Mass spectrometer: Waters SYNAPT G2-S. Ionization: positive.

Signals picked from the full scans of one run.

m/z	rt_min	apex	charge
368.870	11.91	2.9e2	-
285.076	11.91	1.8e2	-
227.121	11.91	1.8e2	-
201.111	11.91	1.7e2	-
255.120	11.91	1.6e2	-
389.095	11.91	1.5e2	-
240.232	11.96	4.7e2	-
462.858	11.96	3.3e2	-
582.857	11.96	3.0e2	-
239.089	11.96	2.5e2	-
143.041	11.96	1.9e2	-
279.157	11.96	1.7e2	-
307.151	12.04	8.0e2	-
231.146	12.04	3.9e2	-
413.267	12.04	3.2e2	-
207.033	12.04	2.5e2	-
249.221	12.04	2.2e2	-
666.820	12.04	2.0e2	-
350.041	12.04	1.8e2	-
227.156	12.04	1.7e2	-
157.080	12.04	1.7e2	-
176.119	12.04	1.6e2	-
237.114	12.04	1.2e2	-
357.146	12.08	5.6e2	-
337.105	12.08	2.9e2	-
332.330	12.08	2.3e2	-
289.127	12.08	2.2e2	-
139.087	12.08	1.6e2	-
191.129	12.08	1.3e2	-
201.073	12.15	2.9e2	-
277.179	12.15	2.2e2	-
224.207	12.15	1.4e2	-
217.120	12.15	1.1e2	-
341.264	12.21	2.3e2	-
384.847	12.21	1.9e2	-
245.101	12.26	3.9e2	-
229.085	12.26	3.2e2	-
373.119	12.26	2.9e2	-
136.021	12.26	2.2e2	-
238.225	12.26	2.1e2	-
301.165	12.26	2.0e2	-
314.079	12.26	1.6e2	-
631.108	12.33	9.2e2	1
132.064	12.33	2.9e2	-
207.111	12.33	2.0e2	-
209.080	12.33	1.7e2	-
149.081	12.33	1.4e2	-
280.096	12.33	1.4e2	-
410.850	12.33	1.2e2	-
219.135	12.39	3.8e2	-
301.158	12.39	2.4e2	-
252.242	12.39	2.1e2	-
195.100	12.39	1.3e2	-
152.118	12.39	1.2e2	-
108.081	12.39	1.1e2	-
504.844	12.39	9.4e1	-
261.110	12.42	4.2e2	-
229.086	12.42	2.7e2	-
189.115	12.42	2.2e2	-
138.091	12.42	1.8e2	-
381.113	12.42	1.8e2	-
550.633	12.42	1.5e2	-
273.183	12.42	1.3e2	-
478.835	12.42	1.2e2	-
177.092	12.42	1.2e2	-
334.067	12.50	3.8e2	-
156.042	12.50	1.8e2	-
253.144	12.50	1.7e2	-
246.082	12.50	1.7e2	-
220.145	12.50	1.5e2	-
140.069	12.50	1.0e2	-
313.086	12.55	5.1e2	-
420.885	12.55	1.8e2	-
239.092	12.55	1.7e2	-
269.136	12.55	1.5e2	-
289.124	12.55	1.5e2	-
229.106	12.55	1.2e2	-
317.120	12.63	4.5e2	-
301.140	12.63	2.4e2	-
268.263	12.63	1.9e2	-
130.065	12.63	1.8e2	-
175.131	12.63	1.5e2	-
137.072	12.63	1.4e2	-
151.123	12.63	1.2e2	-
164.118	12.63	1.1e2	-
684.198	12.69	1.0e3	1
706.127	12.69	4.0e2	-
123.092	12.69	3.1e2	-
271.186	12.69	2.8e2	-
334.061	12.69	2.5e2	-
199.183	12.69	2.4e2	-
112.896	12.69	1.6e2	-
178.133	12.69	1.3e2	-
550.623	12.69	1.3e2	-
666.825	12.69	1.1e2	-
436.864	12.69	1.0e2	-
313.077	12.76	9.0e2	-
430.912	12.76	3.5e2	-
707.133	12.76	3.0e2	-
236.170	12.76	2.4e2	-
